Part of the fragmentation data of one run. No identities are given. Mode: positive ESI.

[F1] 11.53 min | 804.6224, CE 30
{"MZ": [184.0730, 243.5116, 400.5246, 746.5739], "rel_int": [100, 3, 3, 6]}

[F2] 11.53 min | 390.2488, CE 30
{"MZ": [71.0855, 126.0126, 149.0233, 167.0341], "rel_int": [16, 15, 100, 17]}

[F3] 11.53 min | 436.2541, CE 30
{"MZ": [55.2091, 60.8587, 136.1995, 149.0232, 150.3143, 155.3968, 371.7755, 386.5552], "rel_int": [33, 31, 33, 100, 35, 32, 34, 34]}

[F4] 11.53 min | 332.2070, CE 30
{"MZ": [86.0359, 101.0593], "rel_int": [96, 100]}

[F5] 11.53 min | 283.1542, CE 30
{"MZ": [75.4920, 83.0374, 104.6524, 252.5334], "rel_int": [76, 100, 82, 85]}

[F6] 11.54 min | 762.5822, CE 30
{"MZ": [86.0963, 113.0320, 178.9784, 184.0732, 185.0764, 186.0778, 187.0821, 514.2678, 589.2542, 627.4800, 762.5894], "rel_int": [5, 2, 2, 100, 41, 45, 9, 2, 3, 2, 3]}

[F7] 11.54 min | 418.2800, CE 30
{"MZ": [72.0677, 88.1124, 99.0440, 111.9503], "rel_int": [71, 85, 100, 79]}

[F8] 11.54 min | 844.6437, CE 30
{"MZ": [116.0576, 146.9818, 184.0729, 385.3615, 433.3488, 662.5242, 686.9702, 786.5271], "rel_int": [21, 67, 100, 20, 30, 44, 24, 29]}

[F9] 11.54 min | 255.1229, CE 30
{"MZ": [51.6577, 51.7556, 61.1200, 90.9188, 95.0856, 119.4434, 154.3924, 189.4497], "rel_int": [84, 81, 84, 84, 95, 93, 97, 100]}

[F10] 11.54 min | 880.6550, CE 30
{"MZ": [184.0731, 279.1927, 384.4654, 628.3066], "rel_int": [100, 18, 22, 22]}

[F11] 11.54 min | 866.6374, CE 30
{"MZ": [137.0619, 184.0739, 410.1855, 632.9677], "rel_int": [21, 100, 22, 22]}

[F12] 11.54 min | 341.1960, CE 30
{"MZ": [63.7749, 65.4806, 76.4107, 138.9618, 249.6694], "rel_int": [89, 100, 87, 91, 93]}

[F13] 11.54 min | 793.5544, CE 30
{"MZ": [146.9819, 184.0735, 241.2262, 244.0894, 393.8845, 652.5421], "rel_int": [51, 82, 26, 28, 28, 100]}

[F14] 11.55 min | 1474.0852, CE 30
{"MZ": [168.8683, 184.0732, 185.0740, 288.8248, 746.5797, 758.5679, 1052.0946], "rel_int": [1, 100, 2, 2, 2, 9, 1]}

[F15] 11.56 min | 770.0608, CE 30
{"MZ": [81.0703, 86.0909, 86.0962, 95.0857, 125.0008, 146.9816, 184.0426, 184.0732, 185.0766, 463.3938, 490.3297, 491.3358, 564.5057, 575.5010, 576.5117, 586.4877, 587.4946, 597.4885, 598.4941, 710.4811, 721.4774, 722.4824], "rel_int": [1, 1, 8, 2, 2, 25, 2, 100, 3, 1, 6, 2, 2, 3, 2, 4, 1, 5, 5, 3, 5, 2]}

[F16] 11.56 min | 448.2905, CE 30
{"MZ": [61.6585, 62.3310, 88.1121, 159.3828, 323.4261], "rel_int": [56, 55, 100, 54, 55]}

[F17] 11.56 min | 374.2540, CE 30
{"MZ": [56.5548, 88.1120, 98.2641, 154.6342, 280.4761], "rel_int": [92, 100, 77, 83, 79]}

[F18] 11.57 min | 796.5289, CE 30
{"MZ": [86.0963, 124.9996, 184.0734], "rel_int": [3, 2, 100]}

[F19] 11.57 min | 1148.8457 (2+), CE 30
{"MZ": [184.0732, 185.0770, 201.2610, 290.7099, 346.9522, 490.3330, 491.3322, 575.5070, 597.4860, 598.4789, 721.4797, 722.4813, 758.5759, 759.5820, 780.5528, 781.5583, 1148.8326], "rel_int": [100, 7, 4, 4, 4, 14, 5, 6, 14, 7, 14, 6, 8, 7, 26, 17, 6]}

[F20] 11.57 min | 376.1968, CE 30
{"MZ": [70.9197, 88.1120, 102.9829, 132.0839, 152.0654], "rel_int": [70, 100, 70, 65, 69]}

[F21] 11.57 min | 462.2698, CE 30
{"MZ": [72.3883, 106.3694, 124.4967, 221.7057, 226.2828, 234.5824], "rel_int": [78, 88, 77, 75, 100, 89]}

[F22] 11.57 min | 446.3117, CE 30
{"MZ": [63.2312, 88.1122, 96.8183, 99.2416, 110.3514, 113.5879], "rel_int": [53, 100, 44, 52, 44, 43]}

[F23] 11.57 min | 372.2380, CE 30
{"MZ": [68.8104, 76.3945, 92.8378, 95.6656, 253.9613], "rel_int": [100, 86, 89, 87, 88]}

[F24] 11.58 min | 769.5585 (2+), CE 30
{"MZ": [184.0731, 185.0765, 198.8401, 259.6155, 317.5793, 433.1369, 490.3312, 564.5076, 575.5029, 586.4921, 597.4871, 598.4841, 710.4791, 721.4755, 722.4808, 758.5718, 769.5548, 780.5491, 781.5596, 1078.8311, 1372.0283], "rel_int": [100, 4, 2, 2, 2, 2, 12, 4, 6, 9, 11, 3, 6, 13, 4, 5, 6, 16, 6, 2, 2]}

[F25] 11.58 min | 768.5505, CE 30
{"MZ": [86.0965, 146.9815, 147.8991, 168.0790, 184.0734, 435.1028, 563.5004, 585.4873, 586.4942, 597.4871, 709.4782, 710.4841, 768.5520], "rel_int": [27, 100, 6, 7, 86, 7, 34, 70, 9, 7, 33, 9, 34]}

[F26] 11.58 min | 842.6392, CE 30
{"MZ": [97.1336, 132.0730, 146.9817, 184.0728, 502.0881, 782.5598], "rel_int": [9, 9, 11, 100, 9, 10]}

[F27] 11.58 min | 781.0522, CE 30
{"MZ": [83.0853, 86.0963, 95.0854, 97.1009, 109.1009, 121.1007, 135.1167, 146.9817, 147.9850, 149.1324, 184.0727, 233.2258, 453.2377, 490.3298, 512.3098, 575.5035, 576.5068, 597.4857, 598.4891, 721.4776, 722.4813], "rel_int": [2, 21, 3, 1, 1, 2, 2, 100, 2, 1, 2, 1, 5, 1, 1, 27, 10, 46, 19, 27, 11]}

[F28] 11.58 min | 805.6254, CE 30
{"MZ": [86.0967, 146.9819, 184.0733, 366.1895, 483.0360, 623.4999, 637.5170], "rel_int": [12, 32, 100, 12, 10, 26, 13]}

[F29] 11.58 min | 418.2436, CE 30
{"MZ": [100.8633, 114.9505, 176.9570, 345.2357], "rel_int": [87, 100, 100, 89]}

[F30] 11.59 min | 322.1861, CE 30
{"MZ": [59.4002, 140.8209, 199.6901, 244.9293], "rel_int": [98, 95, 100, 99]}

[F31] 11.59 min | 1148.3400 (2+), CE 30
{"MZ": [184.0729, 185.0775, 192.5602, 205.1606, 240.3466, 327.0983, 490.3277, 491.3318, 597.4846, 608.7423, 721.4764, 758.5825, 759.5771, 780.5548, 781.5554, 782.5589, 1288.2158, 1775.2308], "rel_int": [100, 11, 8, 9, 8, 10, 22, 12, 13, 10, 12, 8, 12, 22, 21, 13, 8, 12]}

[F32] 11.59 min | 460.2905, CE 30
{"MZ": [65.7030, 69.2008, 88.1114, 128.9587, 159.0646], "rel_int": [46, 52, 58, 45, 100]}

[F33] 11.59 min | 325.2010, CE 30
{"MZ": [123.0815, 184.4427, 239.7574, 309.2324], "rel_int": [88, 100, 86, 86]}

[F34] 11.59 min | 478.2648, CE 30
{"MZ": [60.4137, 70.7830, 88.1121, 101.9422, 209.2373], "rel_int": [29, 28, 100, 31, 35]}

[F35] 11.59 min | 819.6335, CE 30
{"MZ": [86.0966, 146.9815, 177.2241, 184.0731, 185.0764, 432.2244, 575.5016, 614.5200, 635.4969, 636.5024, 760.5032, 809.2639], "rel_int": [17, 62, 6, 100, 8, 7, 7, 11, 8, 52, 16, 6]}

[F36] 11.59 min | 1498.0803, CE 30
{"MZ": [184.0521, 184.0732, 185.0771, 758.5734, 759.5713], "rel_int": [4, 100, 9, 8, 5]}

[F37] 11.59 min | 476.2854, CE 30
{"MZ": [54.8159, 79.7249, 135.1828, 251.9584, 267.5274, 366.1175], "rel_int": [86, 87, 90, 100, 93, 91]}

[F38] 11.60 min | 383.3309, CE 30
{"MZ": [72.9128, 113.2370, 128.7063, 147.6341, 153.6873, 165.3663, 184.6315, 358.4411, 383.3302], "rel_int": [20, 18, 19, 22, 18, 20, 16, 20, 100]}

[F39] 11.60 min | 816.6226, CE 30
{"MZ": [86.0964, 184.0733, 185.0760, 758.5690], "rel_int": [2, 100, 1, 9]}

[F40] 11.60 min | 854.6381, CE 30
{"MZ": [146.5376, 161.7014, 184.0732, 241.4804, 484.6708], "rel_int": [4, 4, 100, 4, 4]}

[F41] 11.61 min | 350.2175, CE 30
{"MZ": [87.8558, 142.5164, 249.8872, 328.8621, 337.3943], "rel_int": [100, 96, 100, 98, 96]}

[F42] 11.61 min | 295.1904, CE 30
{"MZ": [56.7152, 64.9030, 67.2894, 74.1676, 75.2015, 91.5522, 99.6096, 134.8304], "rel_int": [78, 85, 97, 90, 88, 91, 86, 100]}

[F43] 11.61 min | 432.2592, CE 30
{"MZ": [65.8896, 88.1121, 123.8919, 238.0393, 267.9581, 355.4004], "rel_int": [58, 100, 66, 56, 66, 67]}

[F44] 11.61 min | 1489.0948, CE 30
{"MZ": [159.0628, 184.0734, 195.9792, 226.1927, 552.7896, 644.4399], "rel_int": [11, 100, 13, 13, 13, 13]}

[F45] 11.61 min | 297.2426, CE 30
{"MZ": [61.7279, 105.0807], "rel_int": [95, 100]}

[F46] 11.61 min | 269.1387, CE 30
{"MZ": [56.6635, 56.7501, 69.2181, 89.0655, 90.6036, 110.8675, 142.9877, 143.3089], "rel_int": [80, 98, 90, 81, 87, 100, 81, 88]}

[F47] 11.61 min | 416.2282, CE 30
{"MZ": [68.5034, 88.1122, 101.8088, 108.5751, 114.6223], "rel_int": [64, 100, 67, 66, 61]}

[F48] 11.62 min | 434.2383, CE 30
{"MZ": [65.8777, 79.9864, 113.0591, 128.1187, 146.5990, 167.2938, 223.4407], "rel_int": [100, 67, 81, 83, 74, 93, 71]}

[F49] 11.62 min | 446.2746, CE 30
{"MZ": [82.1405, 82.5665, 85.1231, 88.1118, 108.7034, 124.2518, 184.2893, 207.4491, 254.5742, 333.7196], "rel_int": [54, 53, 61, 100, 57, 54, 59, 47, 51, 51]}

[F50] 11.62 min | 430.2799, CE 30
{"MZ": [51.3292, 51.6988, 88.1121, 226.1265], "rel_int": [78, 73, 100, 65]}

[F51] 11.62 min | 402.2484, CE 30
{"MZ": [55.1469, 58.4818, 67.3801, 74.4950, 80.0887, 88.1118, 164.9072, 271.3745, 337.4235], "rel_int": [55, 50, 58, 50, 49, 100, 52, 54, 50]}

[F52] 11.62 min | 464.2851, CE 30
{"MZ": [54.9628, 80.3047, 89.8811, 120.7034, 168.2848, 423.5460], "rel_int": [86, 100, 72, 92, 89, 93]}

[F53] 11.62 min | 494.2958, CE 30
{"MZ": [75.2864, 198.6650, 362.5774, 363.2358], "rel_int": [84, 84, 100, 88]}

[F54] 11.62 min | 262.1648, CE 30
{"MZ": [68.1550, 69.1211, 80.1394, 120.1628], "rel_int": [95, 100, 91, 77]}

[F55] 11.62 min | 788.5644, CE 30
{"MZ": [86.0964, 101.9320, 146.9826, 178.9001, 184.0731, 185.0775, 188.9499, 416.0004, 460.4403, 490.3271, 647.5027, 741.2527], "rel_int": [14, 8, 12, 10, 100, 17, 9, 8, 8, 11, 10, 10]}

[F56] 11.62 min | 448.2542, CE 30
{"MZ": [50.6828, 68.9328, 88.1120, 100.9982, 120.1892, 257.3487], "rel_int": [30, 28, 100, 31, 34, 37]}

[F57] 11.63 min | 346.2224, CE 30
{"MZ": [57.9041, 94.3135, 101.2165, 187.5134, 285.1264, 294.0230], "rel_int": [94, 100, 100, 96, 85, 87]}

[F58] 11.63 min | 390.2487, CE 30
{"MZ": [57.0695, 88.1123, 149.0232, 161.8286], "rel_int": [10, 21, 100, 12]}

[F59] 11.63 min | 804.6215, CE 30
{"MZ": [122.7562, 184.0731, 240.6940, 251.5831, 273.6548, 378.4598], "rel_int": [5, 100, 6, 6, 5, 6]}

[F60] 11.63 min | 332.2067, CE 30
{"MZ": [55.6976, 112.0600, 128.4564, 169.0865], "rel_int": [74, 67, 70, 100]}

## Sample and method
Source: Caenorhabditis elegans
Acquired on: Thermo Orbitrap ID-X Tribrid
Medium: NGM plates with OP50, 51 mM NaCl
Genotype: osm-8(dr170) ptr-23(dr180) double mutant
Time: day 1 adult
Method: positive mode lipidomics, C18
Material: whole worms (day 1 adults)
Sample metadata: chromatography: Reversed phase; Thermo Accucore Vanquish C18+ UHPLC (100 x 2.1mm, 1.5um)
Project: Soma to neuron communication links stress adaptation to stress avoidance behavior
